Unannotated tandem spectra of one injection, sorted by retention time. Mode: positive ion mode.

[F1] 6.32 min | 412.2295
> 98.060: 26
> 111.080: 12
> 119.088: 15
> 122.072: 16
> 139.111: 18
> 143.086: 9
> 156.139: 27
> 178.121: 11
> 196.088: 11
> 197.073: 69
> 198.074: 11
> 199.070: 14
> 214.095: 11
> 257.095: 30
> 259.088: 14
> 315.191: 39
> 331.170: 10
> 352.205: 100
> 353.205: 28
> 354.199: 28
> 370.215: 17
> 412.225: 75

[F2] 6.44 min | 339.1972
> 123.051: 7
> 135.121: 12
> 140.110: 22
> 161.131: 4
> 163.113: 9
> 209.094: 5
> 213.071: 5
> 277.218: 11
> 293.144: 6
> 294.129: 6
> 295.161: 5
> 323.202: 6
> 323.252: 9
> 337.198: 4
> 337.250: 7
> 339.193: 100

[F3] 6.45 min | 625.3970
> 133.091: 6
> 175.114: 6
> 205.158: 6
> 242.167: 8
> 251.093: 5
> 279.191: 6
> 315.192: 7
> 331.159: 5
> 333.170: 6
> 357.323: 7
> 381.198: 12
> 625.391: 100

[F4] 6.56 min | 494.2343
> 98.060: 3
> 115.030: 4
> 133.100: 3
> 143.026: 3
> 145.020: 4
> 145.067: 3
> 161.094: 3
> 171.065: 3
> 184.073: 3
> 279.078: 3
> 311.174: 3
> 315.179: 2
> 338.207: 8
> 339.213: 5
> 374.188: 8
> 376.180: 3
> 381.193: 3
> 386.161: 3
> 434.206: 22
> 435.209: 7
> 436.211: 10
> 494.230: 100

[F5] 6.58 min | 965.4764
> 333.172: 2
> 340.173: 3
> 412.227: 2
> 413.234: 2
> 414.221: 3
> 434.209: 22
> 434.269: 2
> 435.212: 6
> 436.201: 10
> 437.203: 4
> 450.137: 3
> 494.229: 100
> 495.230: 31
> 496.226: 49
> 497.227: 16
> 498.231: 4
> 595.017: 3
> 623.569: 3
> 670.343: 3

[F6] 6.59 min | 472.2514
> 98.059: 22
> 105.071: 7
> 111.116: 5
> 115.031: 8
> 117.025: 5
> 139.114: 8
> 143.027: 11
> 143.088: 5
> 156.138: 10
> 161.096: 8
> 197.075: 15
> 254.172: 5
> 257.095: 8
> 316.223: 8
> 351.240: 5
> 352.205: 56
> 353.208: 16
> 354.199: 18
> 412.225: 100
> 413.228: 25
> 414.222: 31
> 415.225: 14

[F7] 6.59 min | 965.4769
> 313.974: 7
> 364.236: 5
> 374.183: 5
> 378.740: 5
> 434.208: 34
> 435.209: 12
> 436.208: 10
> 437.207: 4
> 494.228: 100
> 495.234: 47
> 496.227: 66
> 497.230: 28
> 498.233: 5
> 529.137: 5
> 592.974: 5
> 961.532: 4

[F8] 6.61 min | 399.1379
> 93.071: 7
> 95.090: 7
> 105.070: 7
> 106.069: 7
> 131.084: 13
> 133.101: 10
> 143.084: 11
> 145.100: 8
> 163.146: 7
> 183.113: 8
> 199.150: 7
> 201.131: 10
> 219.129: 10
> 265.188: 7
> 271.157: 15
> 307.206: 7
> 317.209: 100
> 318.213: 34
> 397.133: 10
> 397.194: 7
> 397.262: 8
> 399.137: 16

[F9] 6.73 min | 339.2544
> 103.055: 8
> 137.090: 7
> 259.201: 6
> 277.184: 5
> 277.215: 5
> 281.136: 9
> 299.267: 8
> 307.152: 6
> 308.073: 8
> 313.159: 10
> 331.179: 5
> 337.204: 6
> 339.252: 100

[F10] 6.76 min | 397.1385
> 118.076: 5
> 121.104: 5
> 148.120: 6
> 154.120: 6
> 159.019: 6
> 159.123: 5
> 160.122: 6
> 171.118: 6
> 213.121: 7
> 219.142: 7
> 227.117: 6
> 271.150: 7
> 299.203: 7
> 317.211: 100
> 318.211: 27
> 331.172: 5
> 351.185: 6
> 374.156: 6
> 394.230: 5
> 394.261: 7
> 394.291: 5
> 397.136: 28

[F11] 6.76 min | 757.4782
> 219.079: 8
> 277.216: 9
> 317.203: 7
> 339.250: 10
> 349.154: 6
> 351.170: 6
> 352.194: 7
> 353.179: 7
> 361.235: 11
> 365.136: 13
> 373.200: 12
> 391.250: 10
> 403.223: 11
> 409.226: 11
> 411.269: 7
> 421.224: 9
> 425.250: 9
> 439.183: 6
> 713.279: 10
> 753.500: 7
> 754.500: 9
> 757.474: 100

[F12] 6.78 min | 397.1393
> 93.100: 7
> 105.068: 10
> 123.884: 6
> 131.081: 4
> 145.101: 5
> 171.114: 7
> 173.130: 7
> 187.151: 4
> 199.148: 6
> 227.175: 4
> 235.133: 4
> 265.202: 4
> 281.143: 11
> 301.218: 8
> 317.211: 100
> 318.212: 25
> 334.181: 4
> 351.182: 5
> 354.688: 6
> 395.229: 4
> 395.268: 6
> 395.308: 8

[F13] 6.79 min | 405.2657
> 73.986: 9
> 105.070: 9
> 113.059: 8
> 203.120: 9
> 213.086: 8
> 214.122: 6
> 263.164: 5
> 333.166: 6
> 361.226: 6
> 403.276: 10
> 405.261: 100

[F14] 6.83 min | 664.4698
> 133.083: 21
> 165.094: 12
> 177.117: 9
> 187.151: 9
> 233.188: 16
> 263.040: 8
> 277.216: 9
> 293.206: 23
> 314.168: 8
> 317.206: 15
> 333.173: 19
> 334.173: 13
> 345.136: 7
> 345.239: 12
> 351.184: 8
> 397.124: 14
> 493.820: 11
> 589.375: 19
> 645.359: 12
> 647.428: 20
> 648.415: 10
> 664.463: 100

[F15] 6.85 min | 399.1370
> 121.099: 3
> 135.086: 2
> 146.106: 4
> 249.203: 2
> 259.172: 4
> 271.154: 3
> 276.157: 3
> 292.929: 2
> 301.213: 5
> 317.209: 100
> 318.211: 27
> 319.211: 4
> 335.173: 2
> 383.288: 2
> 397.135: 19

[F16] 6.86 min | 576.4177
> 121.065: 9
> 147.080: 9
> 165.096: 6
> 177.109: 8
> 194.048: 7
> 208.139: 6
> 221.145: 7
> 233.191: 25
> 259.133: 6
> 277.218: 14
> 317.221: 14
> 333.179: 6
> 379.226: 6
> 431.238: 8
> 447.264: 8
> 448.261: 8
> 546.831: 6
> 559.380: 42
> 560.384: 23
> 560.434: 9
> 561.385: 7
> 576.411: 100

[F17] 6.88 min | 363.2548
> 106.896: 11
> 119.087: 10
> 135.081: 19
> 135.122: 10
> 149.928: 11
> 159.114: 13
> 173.127: 10
> 223.103: 8
> 251.295: 11
> 285.226: 10
> 289.122: 11
> 301.219: 16
> 328.356: 11
> 333.176: 10
> 341.310: 11
> 351.189: 9
> 361.100: 9
> 361.236: 100

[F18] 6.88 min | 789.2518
> 93.127: 5
> 293.017: 5
> 317.205: 6
> 333.175: 100
> 334.178: 25
> 339.195: 10
> 351.182: 52
> 352.186: 13
> 361.247: 5
> 380.219: 5
> 397.137: 6
> 413.264: 18
> 414.266: 9
> 415.104: 6
> 419.117: 9
> 627.388: 16
> 628.400: 11
> 707.319: 10
> 709.308: 17
> 710.320: 6
> 787.255: 13
> 789.243: 13

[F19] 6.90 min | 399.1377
> 301.219: 3
> 317.209: 100
> 318.212: 22
> 319.215: 6
> 397.135: 12

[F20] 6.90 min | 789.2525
> 301.144: 6
> 318.206: 9
> 333.173: 100
> 334.175: 25
> 339.191: 16
> 351.184: 51
> 352.188: 15
> 353.195: 7
> 378.171: 6
> 398.148: 8
> 399.130: 9
> 413.265: 27
> 432.242: 6
> 433.113: 9
> 433.251: 6
> 627.392: 19
> 628.394: 7
> 707.325: 14
> 709.320: 16
> 711.321: 6
> 787.243: 7
> 789.248: 19

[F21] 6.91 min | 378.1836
> 95.084: 11
> 105.069: 10
> 107.086: 11
> 109.099: 9
> 117.071: 9
> 121.102: 22
> 135.117: 21
> 145.101: 16
> 147.114: 12
> 149.135: 15
> 163.147: 10
> 173.129: 13
> 175.143: 8
> 176.148: 9
> 181.125: 8
> 189.162: 8
> 241.192: 8
> 259.204: 11
> 277.217: 100
> 278.217: 41
> 359.140: 13
> 378.180: 59

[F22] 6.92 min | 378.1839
> 93.068: 13
> 121.100: 23
> 131.087: 8
> 133.100: 11
> 135.115: 29
> 145.102: 8
> 146.103: 9
> 149.133: 18
> 161.135: 18
> 163.113: 8
> 181.121: 14
> 241.194: 11
> 259.209: 12
> 260.209: 8
> 277.217: 92
> 278.220: 61
> 279.227: 9
> 294.220: 14
> 295.231: 8
> 359.139: 9
> 375.250: 8
> 378.180: 100

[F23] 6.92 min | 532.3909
> 107.089: 9
> 165.090: 18
> 200.104: 7
> 211.132: 10
> 221.155: 6
> 233.189: 10
> 234.189: 6
> 271.148: 6
> 277.217: 10
> 286.138: 9
> 321.242: 8
> 351.214: 7
> 359.209: 7
> 403.234: 28
> 404.235: 11
> 405.236: 9
> 515.356: 70
> 516.364: 30
> 517.367: 15
> 529.309: 6
> 530.226: 8
> 532.383: 100

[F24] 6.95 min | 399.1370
> 121.064: 6
> 131.081: 7
> 135.076: 8
> 142.002: 6
> 145.100: 7
> 171.116: 7
> 173.131: 7
> 185.127: 9
> 191.005: 8
> 197.125: 6
> 211.152: 6
> 213.164: 7
> 218.132: 6
> 227.051: 6
> 269.138: 6
> 271.156: 14
> 301.219: 9
> 317.207: 100
> 318.212: 14
> 319.216: 8
> 397.137: 10
> 399.136: 12

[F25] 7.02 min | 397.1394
> 91.053: 15
> 105.084: 10
> 119.087: 14
> 129.067: 16
> 131.085: 29
> 141.067: 10
> 145.104: 14
> 147.117: 12
> 169.100: 16
> 171.118: 18
> 187.156: 11
> 193.122: 12
> 201.162: 10
> 211.142: 11
> 247.174: 10
> 301.216: 47
> 302.230: 10
> 317.211: 100
> 318.215: 22
> 319.231: 23
> 377.277: 13
> 381.142: 12

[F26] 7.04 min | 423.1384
> 97.064: 6
> 110.069: 5
> 117.073: 6
> 129.068: 4
> 157.108: 7
> 173.091: 4
> 196.122: 5
> 283.162: 4
> 318.238: 5
> 341.209: 100
> 342.211: 37
> 343.223: 6
> 351.172: 5
> 363.184: 5
> 420.189: 4
> 420.292: 9
> 421.133: 32
> 421.200: 5
> 421.232: 6
> 421.295: 25

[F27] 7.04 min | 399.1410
> 105.071: 8
> 117.069: 9
> 131.086: 9
> 143.088: 10
> 147.117: 9
> 149.097: 9
> 157.102: 9
> 159.119: 14
> 171.116: 9
> 173.133: 17
> 187.112: 9
> 187.147: 14
> 199.150: 10
> 265.194: 9
> 283.206: 11
> 301.218: 32
> 302.220: 13
> 317.209: 100
> 318.213: 26
> 319.226: 8
> 383.138: 13
> 399.137: 20

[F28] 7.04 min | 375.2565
> 105.071: 11
> 107.086: 11
> 131.086: 20
> 135.116: 13
> 137.095: 10
> 147.116: 17
> 149.130: 11
> 157.100: 12
> 159.117: 10
> 163.150: 12
> 207.138: 13
> 259.207: 24
> 277.218: 100
> 278.219: 35
> 279.228: 12
> 281.167: 10
> 293.208: 79
> 294.212: 20
> 357.148: 17
> 359.144: 10
> 373.233: 22
> 375.252: 31

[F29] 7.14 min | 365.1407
> 109.102: 4
> 119.081: 5
> 121.027: 5
> 124.088: 3
> 129.071: 4
> 135.087: 4
> 139.007: 4
> 149.128: 4
> 157.097: 9
> 159.076: 5
> 173.137: 3
> 175.113: 6
> 189.088: 5
> 203.150: 4
> 210.104: 6
> 211.082: 4
> 231.134: 7
> 275.214: 4
> 307.186: 5
> 363.240: 7
> 363.270: 4
> 365.136: 100

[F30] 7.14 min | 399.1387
> 117.069: 3
> 129.074: 3
> 147.117: 4
> 159.121: 4
> 173.080: 5
> 177.087: 4
> 193.121: 4
> 197.128: 4
> 199.074: 7
> 209.134: 5
> 219.135: 4
> 225.103: 7
> 277.219: 7
> 299.118: 3
> 301.212: 4
> 309.225: 3
> 317.208: 100
> 318.212: 16
> 319.205: 5
> 351.167: 5
> 397.133: 9
> 399.135: 11

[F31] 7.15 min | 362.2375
> 107.085: 42
> 114.072: 43
> 122.105: 32
> 125.059: 42
> 133.097: 34
> 149.028: 41
> 157.106: 35
> 163.079: 100
> 164.075: 40
> 211.090: 71
> 215.088: 45
> 279.229: 32
> 301.215: 63
> 309.173: 30
> 327.186: 57
> 337.179: 29
> 339.212: 47
> 359.227: 31
> 360.221: 32

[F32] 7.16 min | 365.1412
> 93.064: 6
> 116.057: 5
> 117.070: 6
> 119.088: 5
> 131.087: 5
> 145.104: 6
> 147.116: 10
> 157.103: 6
> 172.993: 6
> 175.058: 7
> 175.112: 12
> 211.084: 12
> 211.156: 6
> 217.155: 6
> 221.120: 5
> 228.112: 8
> 237.112: 6
> 253.225: 5
> 313.202: 5
> 363.180: 7
> 363.247: 7
> 365.137: 100

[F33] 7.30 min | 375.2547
> 61.992: 7
> 105.068: 9
> 115.053: 7
> 126.087: 9
> 135.122: 10
> 147.040: 11
> 161.131: 6
> 173.123: 7
> 175.148: 7
> 197.015: 10
> 207.133: 7
> 217.036: 9
> 229.074: 6
> 261.079: 7
> 280.097: 8
> 286.096: 7
> 300.130: 8
> 303.230: 7
> 333.206: 6
> 351.192: 6
> 373.238: 31
> 375.249: 100

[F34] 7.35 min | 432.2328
> 119.093: 4
> 135.037: 4
> 142.090: 3
> 144.086: 3
> 147.082: 7
> 149.105: 3
> 153.098: 3
> 162.002: 3
> 175.084: 3
> 210.925: 3
> 217.159: 3
> 296.103: 3
> 300.072: 3
> 317.158: 3
> 337.202: 3
> 365.203: 4
> 395.289: 3
> 396.249: 4
> 397.252: 3
> 401.221: 3
> 430.307: 7
> 432.227: 100

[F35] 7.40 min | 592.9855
> 152.082: 8
> 207.119: 7
> 239.135: 7
> 297.172: 7
> 300.986: 11
> 301.995: 9
> 305.002: 8
> 307.225: 27
> 308.237: 9
> 313.976: 57
> 314.981: 19
> 315.972: 30
> 317.971: 13
> 331.987: 7
> 333.979: 14
> 381.198: 7
> 554.987: 29
> 556.985: 7
> 557.970: 9
> 590.982: 82
> 591.441: 9
> 592.977: 100

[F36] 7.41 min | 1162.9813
> 298.989: 4
> 300.985: 5
> 313.974: 61
> 314.979: 29
> 315.973: 41
> 316.977: 18
> 317.966: 19
> 571.990: 5
> 581.509: 5
> 590.982: 58
> 591.983: 45
> 592.979: 100
> 593.313: 5
> 593.980: 33
> 594.880: 4
> 594.978: 50
> 595.977: 16
> 596.979: 10
> 837.212: 4
> 1158.968: 4
> 1160.969: 7
> 1162.968: 6

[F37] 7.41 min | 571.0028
> 135.078: 7
> 356.048: 12
> 366.031: 4
> 453.055: 6
> 455.051: 5
> 481.050: 13
> 482.055: 5
> 483.046: 4
> 488.020: 4
> 515.004: 6
> 517.006: 7
> 518.017: 7
> 522.987: 7
> 524.988: 11
> 550.988: 57
> 551.988: 30
> 552.985: 100
> 553.990: 34
> 554.984: 38
> 555.988: 12
> 556.981: 5
> 569.293: 7

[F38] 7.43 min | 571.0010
> 342.054: 7
> 356.052: 16
> 364.025: 8
> 447.252: 8
> 453.053: 10
> 481.052: 16
> 483.053: 21
> 515.012: 10
> 516.015: 7
> 517.007: 8
> 518.024: 7
> 519.007: 8
> 522.986: 7
> 524.992: 7
> 550.988: 100
> 551.991: 26
> 552.985: 99
> 553.989: 37
> 554.986: 50
> 555.983: 16
> 556.973: 9
> 569.295: 9

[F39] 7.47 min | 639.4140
> 187.146: 61
> 227.196: 94
> 323.147: 56
> 341.209: 80
> 355.192: 65
> 359.214: 100
> 365.190: 65
> 375.192: 100
> 440.767: 89
> 543.736: 90
> 567.314: 54
> 636.471: 92

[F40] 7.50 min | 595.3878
> 123.121: 5
> 152.069: 5
> 163.069: 5
> 190.112: 5
> 193.052: 5
> 199.100: 5
> 200.102: 6
> 240.141: 5
> 307.223: 6
> 308.222: 10
> 309.236: 6
> 313.968: 5
> 319.219: 4
> 347.150: 4
> 417.675: 5
> 440.784: 5
> 500.285: 4
> 592.348: 5
> 592.430: 5
> 592.881: 5
> 593.299: 6
> 595.380: 100

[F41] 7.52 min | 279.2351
> 105.067: 6
> 109.095: 6
> 121.030: 11
> 133.099: 13
> 135.117: 16
> 137.136: 6
> 149.025: 100
> 149.091: 7
> 150.027: 7
> 150.104: 8
> 159.116: 10
> 163.112: 12
> 179.146: 6
> 181.124: 7
> 191.138: 6
> 194.079: 11
> 197.052: 8
> 205.094: 7
> 208.079: 9
> 261.221: 6
> 277.141: 6
> 277.212: 9

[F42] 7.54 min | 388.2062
> 109.105: 3
> 149.023: 20
> 167.038: 4
> 180.973: 5
> 185.093: 4
> 203.094: 4
> 207.031: 3
> 223.069: 3
> 225.046: 6
> 261.993: 5
> 269.141: 4
> 307.216: 4
> 323.198: 4
> 341.108: 4
> 347.096: 5
> 368.214: 3
> 385.223: 6
> 386.193: 5
> 388.202: 100

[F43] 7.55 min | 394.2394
> 105.072: 7
> 125.083: 7
> 149.023: 22
> 207.091: 8
> 279.225: 11
> 287.158: 9
> 293.195: 10
> 320.689: 8
> 323.194: 8
> 353.190: 8
> 353.238: 6
> 380.238: 8
> 394.236: 100

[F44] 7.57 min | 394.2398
> 105.068: 4
> 119.083: 9
> 120.027: 5
> 125.085: 6
> 131.000: 5
> 133.102: 6
> 145.100: 4
> 147.119: 4
> 147.917: 5
> 149.026: 11
> 150.030: 4
> 159.084: 5
> 163.109: 4
> 168.034: 5
> 183.082: 6
> 188.116: 4
> 225.101: 4
> 257.155: 5
> 275.202: 4
> 279.235: 7
> 379.286: 6
> 394.237: 100

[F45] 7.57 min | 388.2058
> 121.102: 5
> 149.024: 4
> 173.130: 8
> 181.085: 4
> 201.863: 5
> 205.021: 5
> 222.116: 3
> 223.086: 5
> 225.045: 5
> 235.245: 5
> 236.133: 5
> 240.089: 5
> 311.161: 3
> 317.690: 5
> 327.178: 4
> 332.096: 5
> 386.175: 3
> 386.236: 4
> 388.201: 100

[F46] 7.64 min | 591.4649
> 307.225: 100
> 308.228: 22
> 573.404: 3

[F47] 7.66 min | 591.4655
> 121.065: 2
> 133.084: 2
> 177.112: 4
> 247.206: 4
> 307.225: 100
> 308.228: 16
> 309.230: 4
> 341.201: 2
> 573.403: 5
> 574.407: 2

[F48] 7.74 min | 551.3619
> 111.039: 2
> 112.051: 2
> 126.065: 2
> 127.035: 2
> 142.059: 2
> 156.073: 3
> 186.084: 2
> 199.096: 2
> 205.124: 1
> 271.152: 2
> 281.100: 2
> 287.143: 4
> 294.127: 2
> 303.146: 3
> 331.164: 2
> 349.159: 2
> 353.204: 2
> 354.157: 2
> 425.216: 1
> 465.247: 4
> 466.251: 3
> 551.356: 100

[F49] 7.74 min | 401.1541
> 58.017: 7
> 117.071: 8
> 119.082: 12
> 161.127: 8
> 163.156: 7
> 173.135: 8
> 183.128: 7
> 189.165: 6
> 235.143: 7
> 242.102: 7
> 253.190: 8
> 272.156: 7
> 287.188: 8
> 301.131: 9
> 303.229: 7
> 319.224: 100
> 320.227: 32
> 321.231: 11
> 371.233: 8
> 399.147: 10
> 399.252: 13
> 401.154: 7

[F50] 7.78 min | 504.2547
> 109.068: 3
> 131.048: 3
> 133.097: 3
> 135.079: 3
> 155.068: 4
> 171.059: 4
> 259.120: 6
> 284.159: 5
> 291.234: 3
> 328.013: 3
> 359.208: 7
> 360.210: 5
> 385.246: 3
> 421.222: 8
> 426.261: 3
> 444.218: 6
> 457.268: 3
> 470.256: 4
> 485.351: 15
> 486.345: 12
> 502.376: 6
> 504.249: 100

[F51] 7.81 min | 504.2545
> 121.062: 3
> 127.037: 3
> 133.083: 4
> 135.116: 3
> 230.115: 3
> 243.113: 3
> 259.110: 4
> 291.228: 3
> 359.206: 11
> 360.201: 3
> 381.186: 7
> 408.216: 2
> 421.224: 4
> 435.238: 3
> 451.248: 3
> 452.240: 3
> 470.244: 3
> 471.248: 3
> 485.348: 20
> 486.352: 3
> 502.372: 7
> 504.248: 100

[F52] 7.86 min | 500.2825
> 131.048: 40
> 148.075: 34
> 166.086: 34
> 167.024: 24
> 184.054: 51
> 246.070: 23
> 291.230: 22
> 359.206: 38
> 390.221: 28
> 408.235: 32
> 450.242: 83
> 451.245: 56
> 452.236: 57
> 466.234: 25
> 468.248: 100
> 469.259: 45
> 471.248: 23
> 482.268: 33
> 483.278: 22
> 485.347: 83
> 486.350: 43
> 500.279: 63

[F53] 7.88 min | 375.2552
> 91.057: 7
> 119.085: 11
> 129.069: 6
> 131.086: 6
> 133.100: 7
> 145.099: 7
> 147.116: 6
> 161.133: 6
> 171.117: 6
> 173.131: 9
> 175.148: 12
> 183.121: 6
> 197.137: 8
> 201.164: 10
> 243.211: 6
> 257.222: 5
> 267.210: 18
> 279.231: 7
> 285.221: 15
> 286.226: 8
> 359.255: 8
> 375.251: 100

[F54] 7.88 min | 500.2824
> 131.054: 34
> 148.077: 26
> 149.058: 28
> 155.026: 19
> 165.092: 18
> 167.028: 18
> 184.052: 34
> 226.064: 19
> 359.204: 31
> 390.221: 20
> 408.229: 34
> 410.232: 23
> 444.223: 18
> 450.238: 45
> 451.248: 26
> 452.247: 36
> 453.243: 17
> 468.246: 46
> 469.248: 20
> 482.267: 32
> 484.259: 30
> 485.347: 100

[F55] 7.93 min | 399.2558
> 105.069: 4
> 121.066: 9
> 123.101: 2
> 133.103: 3
> 165.091: 4
> 171.090: 3
> 173.132: 3
> 179.105: 2
> 204.147: 2
> 208.116: 2
> 236.127: 7
> 249.090: 2
> 271.153: 7
> 272.154: 3
> 303.228: 4
> 315.111: 2
> 319.218: 3
> 341.176: 3
> 341.895: 3
> 360.223: 2
> 396.741: 4
> 399.251: 100

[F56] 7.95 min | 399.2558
> 105.070: 2
> 107.086: 2
> 121.063: 4
> 121.102: 3
> 131.087: 2
> 135.093: 2
> 145.101: 2
> 147.119: 2
> 152.074: 3
> 165.091: 2
> 208.148: 2
> 209.114: 3
> 211.220: 2
> 213.080: 2
> 236.131: 3
> 271.154: 5
> 273.167: 3
> 341.185: 3
> 342.181: 2
> 359.182: 2
> 396.748: 2
> 399.251: 100

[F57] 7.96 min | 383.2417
> 119.086: 23
> 131.085: 28
> 159.113: 14
> 171.120: 15
> 185.052: 37
> 189.127: 46
> 193.118: 15
> 207.090: 20
> 207.159: 18
> 215.101: 14
> 225.102: 41
> 226.110: 17
> 227.103: 63
> 228.102: 17
> 242.127: 25
> 243.132: 22
> 326.082: 19
> 344.262: 18
> 348.703: 21
> 380.235: 57
> 381.241: 100
> 383.236: 90

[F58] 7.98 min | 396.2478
> 107.084: 31
> 131.085: 37
> 133.102: 30
> 143.064: 30
> 145.102: 50
> 161.130: 33
> 165.093: 27
> 171.091: 89
> 171.113: 36
> 172.116: 43
> 177.091: 27
> 197.137: 33
> 201.163: 26
> 236.130: 33
> 239.181: 31
> 253.102: 28
> 267.222: 27
> 271.151: 57
> 321.202: 27
> 341.173: 30
> 359.205: 28
> 396.243: 100

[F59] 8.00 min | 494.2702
> 155.022: 5
> 165.083: 5
> 173.069: 4
> 175.078: 4
> 175.111: 4
> 176.084: 5
> 183.022: 4
> 185.095: 5
> 213.173: 6
> 275.103: 5
> 285.162: 7
> 347.237: 5
> 359.227: 5
> 359.738: 4
> 373.748: 6
> 378.223: 5
> 411.226: 6
> 413.276: 4
> 422.772: 5
> 466.235: 13
> 492.291: 7
> 494.267: 100

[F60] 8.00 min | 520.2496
> 133.100: 12
> 169.089: 8
> 239.176: 9
> 259.133: 10
> 261.256: 9
> 311.229: 9
> 321.233: 9
> 341.177: 11
> 353.166: 8
> 357.125: 13
> 365.751: 8
> 373.251: 8
> 384.751: 8
> 393.815: 8
> 420.237: 11
> 432.227: 12
> 453.443: 9
> 517.206: 8
> 517.333: 7
> 517.366: 8
> 518.364: 6
> 520.246: 100

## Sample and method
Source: Cyanobacteria
MS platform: maXis
Preparation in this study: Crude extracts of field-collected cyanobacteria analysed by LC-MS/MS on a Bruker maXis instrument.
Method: maXis LC-MS/MS
Material: field-collected marine cyanobacteria crude extract
Project: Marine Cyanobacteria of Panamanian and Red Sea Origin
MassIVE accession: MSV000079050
